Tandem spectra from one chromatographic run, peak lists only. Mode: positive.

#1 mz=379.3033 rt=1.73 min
M, 15-50%: [169.084; 197.114; 201.115; 224.022; 239.865; 253.192; 254.042; 267.178; 296.116; 317.153; 328.053; 329.976; 332.041; 334.372; 343.112; 348.101; 358.247; 360.016; 361.827; 363.243; 368.304; 372.029]
S, above 50% of base peak: [185.075; 251.046; 252.090; 333.992; 361.213; 362.113]

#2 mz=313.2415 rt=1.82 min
M, 15-50%: [111.023; 117.083; 133.990; 137.073; 145.000; 148.898; 150.022; 159.151; 163.067; 180.053; 201.179; 215.897; 225.086; 252.928; 257.291; 258.249; 277.056; 291.926; 292.131; 294.126; 296.203; 297.837; 307.088]
S, above 50% of base peak: [133.033; 151.146; 219.227; 293.079; 295.067]

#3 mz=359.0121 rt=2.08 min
W, below 15%: [121.035; 133.083; 138.117; 181.071; 207.048; 247.138; 251.060; 339.159; 342.298]
M, 15-50%: [341.301]
S, above 50% of base peak: [180.082]

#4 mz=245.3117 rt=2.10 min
W, below 15%: [105.116; 115.072; 120.834; 121.090; 122.984; 154.053; 154.928; 161.028; 170.959; 197.178; 200.071; 200.990; 210.962; 212.124; 224.994; 226.172; 232.954]
M, 15-50%: [133.084; 172.092; 182.953; 186.141; 187.017; 199.074; 215.017; 228.934]
S, above 50% of base peak: [120.060; 211.919; 217.053]

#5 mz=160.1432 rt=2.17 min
W, below 15%: [126.006; 139.855; 141.021]
S, above 50% of base peak: [114.983; 141.927]

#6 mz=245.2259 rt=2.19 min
W, below 15%: [108.977; 110.134; 121.115; 130.147; 159.053; 161.113; 171.115; 183.054; 183.998; 185.041; 189.075; 197.021; 197.936; 200.991; 209.150; 212.078; 225.115; 229.111]
M, 15-50%: [187.079; 214.999; 226.043; 227.026]
S, above 50% of base peak: [120.110; 217.082]

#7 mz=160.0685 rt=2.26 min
W, below 15%: [107.884; 124.896; 139.963; 140.973]
M, 15-50%: [115.019]
S, above 50% of base peak: [141.896]

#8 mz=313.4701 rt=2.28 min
M, 15-50%: [107.022; 128.147; 128.954; 137.138; 163.132; 172.106; 189.001; 207.093; 211.040; 221.022; 225.031; 238.963; 252.200; 253.056; 270.953; 278.146; 283.990; 287.860; 292.009; 300.743]
S, above 50% of base peak: [109.136; 123.083; 251.928; 257.201; 269.116; 277.144; 294.033; 295.108]

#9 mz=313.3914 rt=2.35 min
M, 15-50%: [101.107; 104.083; 125.093; 131.116; 137.084; 145.051; 150.100; 163.070; 172.208; 172.990; 197.070; 207.065; 250.934; 252.931; 254.977; 272.193; 281.211; 283.232; 291.741; 294.965; 296.900; 309.087]
S, above 50% of base peak: [109.131; 123.125; 239.069; 257.192; 267.855; 294.005]

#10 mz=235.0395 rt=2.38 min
W, below 15%: [117.098; 129.080; 135.032; 144.018; 161.053; 163.030; 193.156; 205.145; 207.087; 217.954]
M, 15-50%: [131.036; 147.018; 157.068; 165.005; 173.145; 175.172; 177.081; 179.001; 184.966; 206.976; 215.090]
S, above 50% of base peak: [159.121; 174.029; 175.006; 189.106; 191.055; 203.124; 217.092]

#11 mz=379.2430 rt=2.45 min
W, below 15%: [193.904; 234.147; 301.240; 304.178; 312.928; 317.898; 337.121; 359.010; 360.048]
M, 15-50%: [157.075; 171.168; 187.053; 200.146; 226.991; 252.105; 253.188; 271.140; 285.241; 292.303; 318.981; 336.805; 338.053; 360.993; 361.375; 362.087; 362.311; 367.163]
S, above 50% of base peak: [334.115]

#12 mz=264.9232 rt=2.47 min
W, below 15%: [113.145; 121.008; 135.024; 148.931; 149.133; 151.184; 161.084; 164.116; 175.008; 176.975; 183.928; 215.928; 234.775]
M, 15-50%: [114.090; 137.147; 160.081; 163.199; 199.051; 200.959; 206.960; 217.075; 223.067; 246.148]
S, above 50% of base peak: [131.058; 205.118; 206.074; 245.224; 247.109]

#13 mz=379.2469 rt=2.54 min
M, 15-50%: [131.053; 132.865; 145.115; 156.986; 161.192; 171.036; 183.116; 252.155; 254.053; 271.117; 294.272; 294.775; 295.906; 332.057; 332.310; 340.209; 341.681; 360.914; 361.209; 362.199; 363.210; 364.086; 375.101]
S, above 50% of base peak: [191.146; 195.110; 293.291; 334.162; 361.963]

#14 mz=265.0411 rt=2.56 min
W, below 15%: [114.014; 133.937; 160.147; 164.051; 165.020; 191.086; 194.960; 199.038; 203.964; 204.953; 206.016; 216.959; 234.913; 237.921; 239.991]
M, 15-50%: [109.138; 131.158; 137.991; 163.212; 175.056; 203.239; 219.021; 223.036; 229.029; 246.211; 248.010]
S, above 50% of base peak: [245.156; 247.156]

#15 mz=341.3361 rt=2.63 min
W, below 15%: [109.136; 159.842; 319.805; 331.303]
M, 15-50%: [102.050; 123.131; 137.115; 165.022; 197.115; 206.991; 241.959; 247.200; 248.124; 265.071; 271.183; 285.276; 286.306; 295.999; 316.889; 318.961; 321.246; 324.390; 325.023; 326.041; 329.084]
S, above 50% of base peak: [322.174; 322.989; 324.003]

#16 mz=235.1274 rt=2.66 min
W, below 15%: [109.106; 122.103; 135.081; 144.078; 148.875; 161.039; 173.082; 174.147; 177.194; 179.082; 205.072; 214.950; 220.945; 224.070]
M, 15-50%: [131.005; 137.077; 147.098; 157.128; 173.954; 175.167; 185.068; 189.110; 203.071; 207.047; 215.991; 217.100]
S, above 50% of base peak: [159.091; 191.117]

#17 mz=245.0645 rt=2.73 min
W, below 15%: [109.115; 113.022; 133.053; 134.928; 136.178; 145.084; 147.017; 150.936; 163.053; 169.177; 173.022; 186.100; 187.036; 191.164; 199.116; 199.897; 212.115; 213.084; 215.775; 224.772; 229.053]
M, 15-50%: [183.113; 188.899; 215.087; 226.046; 227.059]
S, above 50% of base peak: [120.070; 217.073]

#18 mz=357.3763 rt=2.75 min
W, below 15%: [163.834; 206.862; 219.054; 296.850; 310.017; 337.150; 355.269]
M, 15-50%: [151.072; 163.089; 177.022; 188.988; 195.080; 215.001; 228.276; 251.033; 265.165; 269.051; 283.211; 297.982; 311.013; 312.226; 313.096; 338.147; 339.239; 340.055; 341.081]
S, above 50% of base peak: [133.043; 145.043]

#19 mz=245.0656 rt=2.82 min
W, below 15%: [114.991; 144.991; 147.147; 150.115; 153.022; 155.959; 159.146; 163.146; 172.966; 175.116; 198.990; 206.842; 213.084; 218.209; 223.897; 225.020; 226.031; 228.005; 243.272]
M, 15-50%: [144.116; 182.972; 185.053; 186.137; 200.001; 215.101]
S, above 50% of base peak: [120.077; 217.042; 227.161]

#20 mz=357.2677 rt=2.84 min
W, below 15%: [147.028; 163.017; 188.956; 193.836; 207.000; 247.213; 257.107; 277.055; 283.024; 283.273; 310.307; 335.149; 337.953; 338.232]
M, 15-50%: [119.029; 144.984; 151.040; 177.062; 195.026; 251.110; 269.142; 297.916; 309.998; 313.156; 330.075; 339.182; 340.109]
S, above 50% of base peak: [133.066]

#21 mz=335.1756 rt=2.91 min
W, below 15%: [167.991; 195.084; 201.078; 225.927; 237.990; 242.000; 269.002; 278.221; 280.050; 291.946]
M, 15-50%: [224.045; 249.896; 252.038; 255.317; 256.010; 265.059; 273.114; 290.024; 295.960; 316.351; 317.220; 318.060; 330.095; 331.022; 331.840]
S, above 50% of base peak: [315.211; 316.038; 316.986]

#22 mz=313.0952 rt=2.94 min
W, below 15%: [137.091; 161.990; 163.107; 176.009; 188.970; 217.950; 219.170; 227.041; 233.212; 251.098; 255.991; 266.030; 269.084; 269.994; 270.988; 285.032; 288.972; 296.008; 297.202]
M, 15-50%: [101.043; 133.055; 178.135; 207.014; 251.984; 295.091]
S, above 50% of base peak: [145.076; 177.025; 188.007]

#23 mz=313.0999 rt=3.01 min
W, below 15%: [108.958; 117.108; 123.153; 133.069; 146.003; 149.048; 155.116; 162.041; 162.995; 173.178; 175.036; 178.005; 189.018; 205.991; 207.045; 224.943; 238.186; 239.200; 257.148; 269.086; 270.122; 271.017; 289.249; 293.220; 295.008]
S, above 50% of base peak: [145.039; 177.001; 187.986]

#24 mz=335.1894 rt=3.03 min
M, 15-50%: [107.959; 167.115; 185.178; 205.814; 206.982; 213.138; 225.085; 242.273; 246.053; 256.207; 271.836; 280.022; 291.908; 293.024; 306.165; 311.973; 315.342; 317.060; 318.013; 319.126; 324.929]
S, above 50% of base peak: [145.009; 212.010; 233.031; 273.126; 275.959; 313.142; 316.068]

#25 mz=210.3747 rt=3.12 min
W, below 15%: [151.972; 166.121; 168.923; 192.994]
M, 15-50%: [168.047]
S, above 50% of base peak: [151.017]

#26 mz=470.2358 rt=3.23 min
M, 15-50%: [149.039; 286.050; 287.147; 288.004; 288.716; 306.676; 309.185; 321.898; 322.142; 323.237; 323.883; 324.677; 325.680; 326.240; 327.950; 329.700; 330.028; 407.044; 451.067]
S, above 50% of base peak: [303.975; 304.911; 306.322; 308.299; 322.769; 371.140; 389.125; 423.041; 452.082]

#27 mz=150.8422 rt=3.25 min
W, below 15%: [122.078; 148.928]
M, 15-50%: [130.935]
S, above 50% of base peak: [121.095]

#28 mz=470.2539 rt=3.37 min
M, 15-50%: [229.980; 286.279; 322.336; 330.145; 341.958; 356.991; 389.056; 405.069; 406.037; 408.095; 433.983; 444.679; 450.954; 453.094; 454.046]
S, above 50% of base peak: [263.068; 286.750; 288.243; 303.998; 307.839; 308.890; 323.226; 328.173; 329.247; 390.034; 407.047; 423.130; 468.028]

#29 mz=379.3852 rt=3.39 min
M, 15-50%: [173.053; 193.870; 225.022; 250.920; 251.122; 252.068; 253.176; 293.334; 295.053; 303.933; 314.022; 322.053; 324.148; 333.924; 334.123; 344.865; 347.209; 357.078; 358.982; 359.292; 360.256; 361.877]
S, above 50% of base peak: [136.068; 197.210; 239.058; 267.976; 360.054; 361.199]

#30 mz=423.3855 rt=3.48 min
M, 15-50%: [132.991; 182.959; 188.959; 210.084; 212.053; 235.990; 273.131; 291.156; 307.179; 335.083; 339.263; 340.334; 358.026; 358.928; 360.177; 361.144; 363.056; 376.129; 380.213; 381.209; 384.938; 390.149; 402.765; 406.048; 408.397]
S, above 50% of base peak: [379.179; 404.164; 405.119]

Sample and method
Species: Fungi
Mass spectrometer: amaZon X
Study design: Crude extracts of many fungal strains isolated from plant root endosphere were profiled by UPLC-ESI-MS/MS for chemotaxonomy. Each run is a different strain in pure culture.
Preparation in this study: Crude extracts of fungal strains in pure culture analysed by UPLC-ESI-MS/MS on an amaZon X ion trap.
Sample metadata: setting: root endosphere isolate; material: crude extract of pure fungal culture; method: UPLC-ESI-MS/MS, amaZon X
Dataset: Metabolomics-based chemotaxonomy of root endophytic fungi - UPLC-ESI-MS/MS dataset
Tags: Endophytes, Fungi
